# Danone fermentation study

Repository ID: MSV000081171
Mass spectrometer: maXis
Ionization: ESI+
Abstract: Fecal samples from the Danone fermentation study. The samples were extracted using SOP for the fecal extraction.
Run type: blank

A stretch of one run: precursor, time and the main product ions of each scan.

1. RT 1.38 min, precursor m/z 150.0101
| m/z | rel. int. |
|---|---|
| 105.032 | 999 |
| 135.102 | 417 |
| 78.044 | 348 |
| 117.011 | 200 |
| 95.051 | 148 |
| 126.996 | 139 |

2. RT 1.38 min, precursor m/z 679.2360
| m/z | rel. int. |
|---|---|
| 365.135 | 999 |
| 337.107 | 459 |
| 366.140 | 256 |
| 365.091 | 120 |
| 338.108 | 119 |
| 636.831 | 40 |
| 589.908 | 36 |
| 366.095 | 35 |
| 339.124 | 34 |
| 432.067 | 34 |
| 552.836 | 32 |

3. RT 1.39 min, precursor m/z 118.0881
| m/z | rel. int. |
|---|---|
| 118.087 | 999 |
| 90.948 | 109 |
| 112.954 | 88 |
| 110.960 | 82 |
| 76.932 | 67 |

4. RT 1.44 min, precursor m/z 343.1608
| m/z | rel. int. |
|---|---|
| 163.076 | 999 |
| 105.033 | 299 |
| 164.078 | 118 |
| 341.268 | 42 |
| 163.025 | 34 |
| 226.846 | 34 |

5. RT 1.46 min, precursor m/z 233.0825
| m/z | rel. int. |
|---|---|
| 215.018 | 999 |
| 105.032 | 944 |
| 230.935 | 575 |
| 179.001 | 438 |
| 213.917 | 370 |
| 78.920 | 328 |
| 228.956 | 301 |
| 135.008 | 274 |
| 219.013 | 274 |
| 229.261 | 274 |
| 229.022 | 219 |

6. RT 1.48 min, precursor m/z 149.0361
| m/z | rel. int. |
|---|---|
| 105.033 | 999 |
| 77.037 | 102 |
| 136.994 | 69 |
| 97.007 | 45 |
| 90.907 | 35 |

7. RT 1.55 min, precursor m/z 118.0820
| m/z | rel. int. |
|---|---|
| 118.086 | 999 |
| 94.938 | 47 |

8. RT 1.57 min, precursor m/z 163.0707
| m/z | rel. int. |
|---|---|
| 163.073 | 999 |
| 105.032 | 344 |
| 106.020 | 98 |
| 139.975 | 92 |
| 117.966 | 87 |
| 139.018 | 84 |
| 143.996 | 53 |
| 157.985 | 53 |
| 105.004 | 50 |
| 128.040 | 50 |

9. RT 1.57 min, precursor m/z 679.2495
| m/z | rel. int. |
|---|---|
| 365.139 | 999 |
| 337.103 | 530 |
| 366.138 | 269 |
| 338.110 | 127 |
| 190.883 | 62 |
| 365.070 | 42 |
| 202.101 | 38 |
| 337.052 | 37 |
| 367.142 | 36 |
| 449.999 | 35 |
| 483.485 | 35 |
| 216.008 | 32 |
| 219.800 | 32 |
| 167.051 | 31 |
| 542.306 | 30 |

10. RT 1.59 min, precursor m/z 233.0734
| m/z | rel. int. |
|---|---|
| 233.076 | 999 |
| 105.035 | 242 |
| 215.017 | 141 |
| 198.015 | 102 |
| 209.059 | 93 |
| 218.072 | 75 |
| 168.922 | 63 |
| 186.001 | 63 |
| 123.079 | 54 |
| 204.923 | 48 |

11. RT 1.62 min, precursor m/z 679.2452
| m/z | rel. int. |
|---|---|
| 365.135 | 999 |
| 337.105 | 461 |
| 366.137 | 187 |
| 338.102 | 140 |
| 337.064 | 75 |
| 367.137 | 65 |
| 619.927 | 47 |
| 513.922 | 44 |
| 314.130 | 40 |
| 555.325 | 40 |
| 339.119 | 39 |
| 638.029 | 35 |
| 405.005 | 34 |
| 320.027 | 31 |
| 562.570 | 31 |

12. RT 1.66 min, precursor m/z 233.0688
| m/z | rel. int. |
|---|---|
| 105.031 | 999 |
| 218.075 | 781 |
| 197.011 | 551 |
| 151.130 | 471 |
| 215.022 | 448 |
| 209.066 | 390 |
| 127.005 | 321 |
| 216.022 | 321 |
| 166.983 | 287 |
| 223.024 | 276 |
| 205.007 | 264 |
| 83.086 | 241 |
| 175.092 | 230 |
| 211.047 | 230 |
| 204.020 | 218 |
| 97.971 | 207 |
| 212.942 | 207 |
| 208.954 | 195 |

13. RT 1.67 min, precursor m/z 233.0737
| m/z | rel. int. |
|---|---|
| 233.076 | 999 |
| 105.033 | 323 |
| 216.022 | 150 |
| 215.029 | 128 |
| 209.064 | 117 |
| 205.927 | 86 |
| 193.927 | 78 |
| 217.022 | 72 |
| 171.116 | 67 |
| 214.013 | 61 |
| 198.079 | 53 |
| 227.944 | 47 |
| 106.036 | 45 |
| 167.950 | 45 |

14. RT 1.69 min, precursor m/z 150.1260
| m/z | rel. int. |
|---|---|
| 150.127 | 999 |
| 105.031 | 475 |
| 135.102 | 104 |
| 107.035 | 63 |
| 122.018 | 57 |
| 127.973 | 57 |
| 131.976 | 38 |
| 106.035 | 34 |

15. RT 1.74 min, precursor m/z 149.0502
| m/z | rel. int. |
|---|---|
| 105.034 | 999 |
| 106.035 | 165 |
| 134.100 | 110 |
| 132.002 | 105 |
| 95.048 | 83 |
| 120.983 | 70 |
| 137.994 | 63 |
| 135.106 | 60 |
| 140.971 | 58 |
| 99.006 | 50 |
| 125.005 | 48 |
| 104.005 | 45 |
| 107.105 | 40 |

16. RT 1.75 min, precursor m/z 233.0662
| m/z | rel. int. |
|---|---|
| 218.074 | 999 |
| 105.033 | 678 |
| 221.074 | 567 |
| 215.000 | 506 |
| 117.998 | 432 |
| 207.037 | 419 |
| 227.035 | 419 |
| 161.959 | 407 |
| 221.947 | 382 |
| 119.086 | 345 |
| 193.986 | 271 |
| 151.080 | 259 |
| 204.963 | 259 |
| 225.063 | 259 |
| 210.890 | 197 |

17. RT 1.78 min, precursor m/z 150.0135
| m/z | rel. int. |
|---|---|
| 105.032 | 999 |
| 150.014 | 754 |
| 104.007 | 205 |
| 135.104 | 198 |
| 95.050 | 176 |
| 122.006 | 168 |
| 126.028 | 143 |
| 127.973 | 135 |
| 136.993 | 132 |
| 145.012 | 113 |
| 137.027 | 110 |
| 128.029 | 106 |
| 122.022 | 102 |
| 132.003 | 88 |
| 108.987 | 66 |

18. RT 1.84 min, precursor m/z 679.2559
| m/z | rel. int. |
|---|---|
| 365.133 | 999 |
| 337.101 | 459 |
| 366.138 | 230 |
| 338.112 | 227 |
| 198.235 | 48 |
| 224.059 | 48 |
| 535.072 | 46 |
| 537.210 | 43 |
| 613.915 | 39 |
| 338.015 | 38 |
| 637.361 | 38 |
| 504.321 | 35 |
| 635.330 | 35 |
| 588.874 | 32 |
| 358.832 | 31 |

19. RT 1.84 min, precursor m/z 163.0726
| m/z | rel. int. |
|---|---|
| 163.074 | 999 |
| 105.034 | 617 |
| 149.035 | 82 |
| 136.945 | 67 |

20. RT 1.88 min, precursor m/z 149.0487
| m/z | rel. int. |
|---|---|
| 105.033 | 999 |
| 135.103 | 193 |
| 134.097 | 95 |
| 106.036 | 90 |
| 84.961 | 65 |
| 131.067 | 60 |
| 104.005 | 57 |
| 139.072 | 57 |
| 133.088 | 54 |

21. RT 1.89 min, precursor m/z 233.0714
| m/z | rel. int. |
|---|---|
| 105.034 | 999 |
| 221.069 | 512 |
| 218.071 | 500 |
| 164.989 | 474 |
| 215.012 | 474 |
| 199.977 | 462 |
| 99.993 | 449 |
| 147.033 | 375 |
| 171.076 | 362 |
| 181.015 | 337 |
| 208.932 | 337 |
| 228.964 | 337 |
| 209.967 | 325 |
| 209.065 | 312 |
| 184.932 | 287 |
| 137.110 | 275 |
| 201.929 | 275 |
| 187.964 | 262 |

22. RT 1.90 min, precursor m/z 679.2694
| m/z | rel. int. |
|---|---|
| 365.136 | 999 |
| 337.102 | 546 |
| 366.143 | 194 |
| 338.115 | 96 |
| 552.915 | 56 |
| 293.007 | 55 |
| 359.420 | 47 |
| 522.764 | 44 |
| 364.977 | 41 |
| 338.064 | 39 |
| 376.794 | 39 |
| 305.798 | 36 |
| 337.063 | 36 |
| 571.635 | 36 |
| 461.129 | 35 |
| 529.802 | 35 |
| 558.102 | 35 |
| 507.024 | 34 |

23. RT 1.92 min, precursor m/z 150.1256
| m/z | rel. int. |
|---|---|
| 150.127 | 999 |
| 105.034 | 246 |
| 135.103 | 109 |
| 106.038 | 80 |
| 146.996 | 41 |
| 120.988 | 36 |
| 130.033 | 35 |
| 122.017 | 29 |
| 134.094 | 29 |
| 138.057 | 29 |
| 107.980 | 25 |
| 124.963 | 18 |

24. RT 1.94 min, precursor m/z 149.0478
| m/z | rel. int. |
|---|---|
| 105.033 | 999 |
| 135.102 | 267 |
| 95.046 | 99 |
| 125.028 | 86 |
| 139.036 | 81 |
| 118.973 | 77 |
| 105.012 | 75 |
| 130.998 | 59 |
| 91.056 | 57 |
| 120.969 | 57 |
| 122.018 | 57 |
| 84.953 | 52 |
| 106.039 | 43 |
| 132.006 | 43 |
| 141.025 | 38 |

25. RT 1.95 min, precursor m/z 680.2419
| m/z | rel. int. |
|---|---|
| 365.136 | 999 |
| 337.104 | 430 |
| 366.139 | 197 |
| 338.101 | 73 |
| 338.126 | 37 |
| 367.136 | 36 |
| 638.024 | 35 |

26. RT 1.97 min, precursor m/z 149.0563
| m/z | rel. int. |
|---|---|
| 149.059 | 999 |
| 105.033 | 141 |
| 106.038 | 16 |
| 88.954 | 13 |
| 135.102 | 11 |
| 132.001 | 11 |
| 88.013 | 10 |
| 129.014 | 10 |
| 129.961 | 9 |
| 135.085 | 9 |
| 95.045 | 8 |
| 140.948 | 8 |
| 122.021 | 7 |

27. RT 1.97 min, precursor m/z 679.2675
| m/z | rel. int. |
|---|---|
| 365.136 | 999 |
| 337.104 | 340 |
| 366.142 | 224 |
| 338.104 | 151 |
| 430.884 | 41 |
| 339.108 | 38 |
| 367.138 | 38 |
| 514.982 | 36 |
| 336.997 | 35 |
| 635.958 | 33 |
| 668.853 | 33 |
| 243.105 | 31 |
| 566.459 | 31 |
| 585.832 | 30 |

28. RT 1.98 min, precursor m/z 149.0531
| m/z | rel. int. |
|---|---|
| 105.033 | 999 |
| 135.105 | 202 |
| 106.036 | 123 |
| 124.968 | 79 |
| 95.051 | 66 |
| 141.991 | 64 |
| 134.096 | 42 |
| 100.033 | 40 |
| 137.032 | 40 |
| 104.925 | 35 |

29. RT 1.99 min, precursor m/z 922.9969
| m/z | rel. int. |
|---|---|
| 789.990 | 999 |
| 677.978 | 708 |
| 565.959 | 375 |
| 247.932 | 300 |
| 453.949 | 255 |
| 250.912 | 175 |
| 245.939 | 154 |
| 678.983 | 151 |
| 431.946 | 123 |
| 319.934 | 118 |
| 342.920 | 115 |
| 321.932 | 114 |
| 433.940 | 113 |
| 791.009 | 112 |
| 451.959 | 110 |
| 545.964 | 105 |
| 299.930 | 100 |
| 249.925 | 87 |

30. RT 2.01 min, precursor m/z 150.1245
| m/z | rel. int. |
|---|---|
| 150.128 | 999 |
| 105.033 | 179 |
| 95.047 | 26 |
| 77.037 | 25 |
| 135.108 | 24 |
| 148.019 | 24 |
| 122.017 | 23 |
| 120.079 | 20 |
| 106.038 | 19 |
| 117.055 | 19 |

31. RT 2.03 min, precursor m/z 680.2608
| m/z | rel. int. |
|---|---|
| 365.137 | 999 |
| 337.104 | 701 |
| 338.108 | 219 |
| 366.142 | 215 |
| 465.483 | 55 |
| 555.818 | 47 |
| 648.842 | 42 |
| 632.112 | 37 |
| 410.823 | 30 |
| 526.184 | 30 |

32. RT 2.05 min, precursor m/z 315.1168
| m/z | rel. int. |
|---|---|
| 149.059 | 999 |
| 105.033 | 104 |
| 150.062 | 100 |

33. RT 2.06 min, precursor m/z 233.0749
| m/z | rel. int. |
|---|---|
| 233.078 | 999 |
| 105.034 | 426 |
| 209.065 | 214 |
| 215.022 | 202 |
| 218.067 | 145 |
| 156.030 | 109 |
| 212.010 | 97 |
| 230.078 | 94 |
| 188.125 | 91 |
| 106.031 | 81 |
| 148.094 | 78 |
| 171.065 | 78 |
| 196.989 | 78 |
| 205.936 | 69 |
| 211.911 | 69 |
| 140.915 | 63 |
| 197.017 | 63 |
| 210.058 | 60 |

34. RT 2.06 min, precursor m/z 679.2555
| m/z | rel. int. |
|---|---|
| 365.135 | 999 |
| 337.101 | 579 |
| 366.136 | 122 |
| 338.104 | 113 |
| 367.143 | 53 |
| 147.086 | 42 |
| 197.009 | 41 |
| 339.105 | 34 |
| 463.333 | 31 |

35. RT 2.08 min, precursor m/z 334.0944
| m/z | rel. int. |
|---|---|
| 149.058 | 999 |
| 150.064 | 105 |
| 105.032 | 89 |
| 151.098 | 45 |
| 266.001 | 36 |
| 215.016 | 31 |
| 311.992 | 30 |

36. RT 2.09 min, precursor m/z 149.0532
| m/z | rel. int. |
|---|---|
| 105.031 | 999 |
| 135.103 | 370 |
| 135.038 | 88 |
| 77.040 | 85 |
| 99.003 | 85 |
| 126.993 | 85 |
| 134.088 | 79 |
| 145.008 | 79 |
| 97.027 | 58 |
| 116.968 | 58 |
| 106.037 | 55 |

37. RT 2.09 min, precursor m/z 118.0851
| m/z | rel. int. |
|---|---|
| 118.086 | 999 |
| 114.954 | 56 |

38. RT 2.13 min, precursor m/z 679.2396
| m/z | rel. int. |
|---|---|
| 365.136 | 999 |
| 337.105 | 372 |
| 366.138 | 156 |
| 338.104 | 87 |
| 365.088 | 47 |

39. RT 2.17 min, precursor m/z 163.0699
| m/z | rel. int. |
|---|---|
| 105.031 | 999 |
| 139.978 | 338 |
| 140.034 | 300 |
| 86.002 | 263 |
| 137.969 | 263 |
| 121.066 | 188 |
| 114.118 | 150 |
| 119.972 | 150 |

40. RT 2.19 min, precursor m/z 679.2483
| m/z | rel. int. |
|---|---|
| 365.134 | 999 |
| 337.101 | 384 |
| 366.138 | 285 |
| 338.109 | 52 |
| 339.113 | 47 |
| 367.143 | 44 |
| 649.868 | 32 |

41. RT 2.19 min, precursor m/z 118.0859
| m/z | rel. int. |
|---|---|
| 118.086 | 999 |
| 76.933 | 60 |
| 96.994 | 51 |

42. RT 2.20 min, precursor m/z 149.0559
| m/z | rel. int. |
|---|---|
| 149.059 | 999 |
| 105.033 | 183 |
| 135.115 | 38 |
| 134.094 | 37 |
| 77.041 | 31 |
| 106.038 | 26 |
| 122.024 | 17 |
| 132.000 | 17 |
| 95.050 | 15 |
| 99.000 | 15 |
| 123.090 | 14 |
| 136.998 | 13 |

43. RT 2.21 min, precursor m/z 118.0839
| m/z | rel. int. |
|---|---|
| 118.084 | 999 |
| 97.011 | 59 |
| 90.944 | 45 |

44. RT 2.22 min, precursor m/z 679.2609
| m/z | rel. int. |
|---|---|
| 365.134 | 999 |
| 337.101 | 670 |
| 366.143 | 165 |
| 367.148 | 105 |
| 338.107 | 84 |
| 497.661 | 56 |
| 457.818 | 46 |
| 545.042 | 46 |
| 503.470 | 44 |
| 592.986 | 44 |
| 359.092 | 42 |
| 557.270 | 37 |
| 479.040 | 35 |
| 434.883 | 34 |
| 149.061 | 33 |
| 364.150 | 31 |
| 662.477 | 31 |

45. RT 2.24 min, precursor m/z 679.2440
| m/z | rel. int. |
|---|---|
| 365.135 | 999 |
| 337.105 | 517 |
| 366.137 | 236 |
| 338.111 | 93 |
| 337.066 | 45 |

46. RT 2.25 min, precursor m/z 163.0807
| m/z | rel. int. |
|---|---|
| 105.033 | 999 |
| 160.074 | 245 |
| 137.026 | 219 |
| 144.005 | 219 |
| 118.981 | 206 |
| 107.072 | 168 |
| 149.066 | 168 |
| 100.031 | 161 |
| 161.015 | 135 |
| 84.959 | 129 |
| 120.963 | 129 |
| 141.056 | 110 |

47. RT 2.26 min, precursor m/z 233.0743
| m/z | rel. int. |
|---|---|
| 233.076 | 999 |
| 105.033 | 189 |
| 209.062 | 122 |
| 219.030 | 73 |
| 178.898 | 63 |
| 209.039 | 61 |
| 197.010 | 57 |
| 142.999 | 55 |
| 200.035 | 55 |
| 222.989 | 55 |
| 227.987 | 53 |
| 119.945 | 51 |
| 84.959 | 45 |
| 127.008 | 43 |
| 211.051 | 41 |
| 208.832 | 39 |
| 202.932 | 35 |
| 215.019 | 35 |

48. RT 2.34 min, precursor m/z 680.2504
| m/z | rel. int. |
|---|---|
| 365.135 | 999 |
| 337.105 | 354 |
| 366.138 | 179 |
| 338.101 | 44 |
| 368.154 | 39 |
| 340.121 | 37 |
| 363.758 | 33 |

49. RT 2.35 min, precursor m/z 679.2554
| m/z | rel. int. |
|---|---|
| 365.137 | 999 |
| 337.104 | 572 |
| 366.138 | 218 |
| 338.107 | 86 |
| 631.234 | 36 |

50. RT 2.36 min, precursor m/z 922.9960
| m/z | rel. int. |
|---|---|
| 789.991 | 999 |
| 677.974 | 827 |
| 247.931 | 437 |
| 565.961 | 365 |
| 321.927 | 302 |
| 790.994 | 259 |
| 453.947 | 194 |
| 341.933 | 123 |
| 411.944 | 110 |
| 543.959 | 110 |
| 250.913 | 102 |
| 431.947 | 96 |
| 234.965 | 93 |
| 229.926 | 92 |
| 256.962 | 92 |
| 319.931 | 87 |
| 678.993 | 86 |
| 259.937 | 80 |

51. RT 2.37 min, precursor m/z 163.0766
| m/z | rel. int. |
|---|---|
| 163.075 | 999 |
| 105.033 | 428 |
| 160.052 | 192 |
| 117.000 | 98 |
| 106.037 | 70 |
| 153.888 | 67 |
| 117.977 | 52 |
| 115.043 | 49 |
| 133.974 | 49 |

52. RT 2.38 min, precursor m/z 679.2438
| m/z | rel. int. |
|---|---|
| 365.137 | 999 |
| 337.101 | 513 |
| 338.108 | 132 |
| 366.139 | 121 |
| 367.135 | 62 |
| 353.075 | 32 |

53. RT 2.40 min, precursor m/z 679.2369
| m/z | rel. int. |
|---|---|
| 365.133 | 999 |
| 337.105 | 621 |
| 366.141 | 194 |
| 338.101 | 107 |
| 367.138 | 59 |
| 365.092 | 55 |
| 365.002 | 52 |
| 596.006 | 36 |
| 245.115 | 34 |
| 565.899 | 31 |
| 572.876 | 30 |

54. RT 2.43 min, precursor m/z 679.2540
| m/z | rel. int. |
|---|---|
| 365.136 | 999 |
| 337.105 | 447 |
| 366.138 | 192 |
| 338.105 | 94 |
| 447.333 | 58 |
| 365.233 | 34 |
| 510.766 | 31 |

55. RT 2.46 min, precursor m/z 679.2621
| m/z | rel. int. |
|---|---|
| 365.136 | 999 |
| 337.105 | 678 |
| 366.140 | 165 |
| 338.108 | 106 |
| 575.083 | 36 |
| 153.085 | 33 |
| 453.793 | 33 |
| 339.112 | 32 |
| 483.265 | 31 |

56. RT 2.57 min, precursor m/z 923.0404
| m/z | rel. int. |
|---|---|
| 789.990 | 999 |
| 677.977 | 532 |
| 321.931 | 281 |
| 565.958 | 222 |
| 433.942 | 162 |
| 319.931 | 159 |
| 247.933 | 136 |
| 453.954 | 136 |
| 657.975 | 107 |
| 678.970 | 100 |
| 341.935 | 97 |
| 339.938 | 96 |
| 545.962 | 90 |
| 790.998 | 87 |
| 245.937 | 82 |
| 256.968 | 82 |
| 769.981 | 75 |
| 299.927 | 73 |

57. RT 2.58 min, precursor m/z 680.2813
| m/z | rel. int. |
|---|---|
| 365.134 | 999 |
| 337.106 | 650 |
| 366.139 | 266 |
| 338.111 | 173 |
| 367.146 | 67 |
| 339.114 | 48 |
| 390.811 | 36 |
| 203.836 | 35 |
| 617.725 | 34 |
| 443.152 | 30 |

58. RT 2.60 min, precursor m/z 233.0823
| m/z | rel. int. |
|---|---|
| 233.080 | 999 |
| 197.015 | 195 |
| 215.018 | 195 |
| 161.016 | 95 |
| 165.056 | 86 |
| 179.002 | 79 |
| 161.909 | 73 |
| 190.872 | 70 |
| 209.033 | 70 |
| 105.030 | 67 |
| 175.102 | 58 |

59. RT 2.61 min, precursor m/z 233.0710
| m/z | rel. int. |
|---|---|
| 215.019 | 999 |
| 77.002 | 622 |
| 205.953 | 555 |
| 231.052 | 533 |
| 178.972 | 511 |
| 207.012 | 488 |
| 195.012 | 400 |
| 197.009 | 400 |
| 150.978 | 377 |

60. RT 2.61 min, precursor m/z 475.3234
| m/z | rel. int. |
|---|---|
| 475.325 | 999 |
| 333.243 | 135 |
| 133.098 | 95 |
| 207.104 | 75 |
| 379.872 | 73 |
| 383.006 | 73 |
| 371.927 | 70 |
| 434.082 | 70 |
| 211.940 | 68 |
| 332.912 | 68 |
| 337.095 | 68 |
| 164.075 | 65 |
| 408.969 | 65 |
| 285.060 | 63 |
| 160.995 | 60 |
| 265.145 | 60 |
| 316.043 | 58 |
| 355.995 | 55 |

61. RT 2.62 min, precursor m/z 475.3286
| m/z | rel. int. |
|---|---|
| 475.325 | 999 |
| 434.799 | 125 |
| 447.706 | 100 |
| 435.105 | 95 |
| 437.377 | 91 |
| 337.098 | 83 |
| 388.983 | 83 |
| 394.996 | 83 |
| 434.081 | 76 |
| 163.080 | 69 |
| 386.012 | 69 |
| 417.970 | 69 |
| 274.955 | 66 |
| 373.984 | 66 |
| 163.010 | 61 |
| 433.792 | 59 |
| 213.905 | 56 |
| 253.878 | 54 |

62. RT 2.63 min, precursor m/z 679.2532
| m/z | rel. int. |
|---|---|
| 365.135 | 999 |
| 337.106 | 474 |
| 366.139 | 185 |
| 338.103 | 80 |
| 367.143 | 44 |
| 338.066 | 36 |

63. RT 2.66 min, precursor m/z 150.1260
| m/z | rel. int. |
|---|---|
| 150.128 | 999 |
| 105.035 | 279 |
| 135.107 | 80 |
| 128.020 | 75 |
| 138.032 | 29 |
| 134.102 | 24 |

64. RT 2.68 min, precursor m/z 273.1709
| m/z | rel. int. |
|---|---|
| 152.906 | 999 |
| 250.941 | 956 |
| 271.132 | 871 |
| 236.053 | 765 |
| 111.047 | 723 |
| 192.945 | 637 |
| 201.090 | 637 |
| 216.027 | 595 |
| 221.043 | 595 |
| 219.014 | 574 |
| 220.880 | 552 |
| 231.087 | 552 |
| 210.903 | 489 |
| 265.061 | 489 |
| 257.072 | 446 |
| 163.067 | 425 |
| 197.005 | 425 |
| 230.021 | 425 |

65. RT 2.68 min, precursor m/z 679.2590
| m/z | rel. int. |
|---|---|
| 365.135 | 999 |
| 337.103 | 636 |
| 366.140 | 194 |
| 338.111 | 100 |
| 358.018 | 45 |
| 441.382 | 37 |
| 367.146 | 34 |
| 391.101 | 34 |
| 348.872 | 31 |
| 491.831 | 31 |

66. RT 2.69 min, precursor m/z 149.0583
| m/z | rel. int. |
|---|---|
| 149.058 | 999 |
| 105.032 | 90 |
| 135.103 | 50 |
| 122.020 | 14 |
| 84.961 | 13 |

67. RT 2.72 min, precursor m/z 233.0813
| m/z | rel. int. |
|---|---|
| 215.023 | 999 |
| 105.033 | 654 |
| 210.068 | 432 |
| 209.071 | 407 |
| 213.124 | 333 |
| 218.071 | 333 |
| 197.022 | 321 |
| 223.074 | 296 |
| 150.978 | 284 |
| 186.941 | 247 |
| 187.958 | 247 |
| 135.076 | 234 |
| 106.031 | 210 |
| 228.966 | 210 |
| 132.967 | 197 |
| 208.941 | 197 |

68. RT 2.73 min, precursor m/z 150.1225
| m/z | rel. int. |
|---|---|
| 150.126 | 999 |
| 105.032 | 261 |
| 135.104 | 86 |
| 122.015 | 49 |
| 81.054 | 41 |
| 134.094 | 36 |
| 138.986 | 34 |
| 106.035 | 33 |
| 138.044 | 33 |
| 89.054 | 31 |
| 140.954 | 27 |

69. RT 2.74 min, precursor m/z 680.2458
| m/z | rel. int. |
|---|---|
| 365.133 | 999 |
| 337.106 | 381 |
| 366.150 | 112 |
| 338.110 | 98 |
| 365.094 | 50 |
| 121.912 | 35 |
| 369.853 | 32 |
| 338.202 | 31 |

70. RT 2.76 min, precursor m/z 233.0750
| m/z | rel. int. |
|---|---|
| 233.077 | 999 |
| 105.032 | 288 |
| 218.073 | 98 |
| 176.104 | 84 |
| 183.035 | 76 |
| 227.966 | 73 |
| 201.936 | 71 |
| 217.016 | 68 |
| 215.025 | 65 |
| 225.050 | 60 |
| 174.872 | 57 |
| 210.952 | 54 |
| 168.004 | 52 |

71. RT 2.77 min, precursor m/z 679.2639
| m/z | rel. int. |
|---|---|
| 365.136 | 999 |
| 337.104 | 614 |
| 366.140 | 229 |
| 338.110 | 161 |
| 367.142 | 50 |
| 316.039 | 32 |

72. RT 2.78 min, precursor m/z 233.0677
| m/z | rel. int. |
|---|---|
| 105.033 | 999 |
| 149.012 | 835 |
| 215.021 | 626 |
| 229.953 | 492 |
| 162.031 | 298 |
| 192.028 | 283 |
| 226.970 | 239 |

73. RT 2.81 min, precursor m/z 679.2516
| m/z | rel. int. |
|---|---|
| 365.135 | 999 |
| 337.109 | 545 |
| 366.140 | 165 |
| 338.104 | 82 |
| 367.150 | 53 |
| 365.097 | 50 |
| 243.093 | 42 |
| 457.071 | 36 |

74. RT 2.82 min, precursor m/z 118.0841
| m/z | rel. int. |
|---|---|
| 118.087 | 999 |
| 116.004 | 54 |
| 76.934 | 47 |
| 107.023 | 47 |
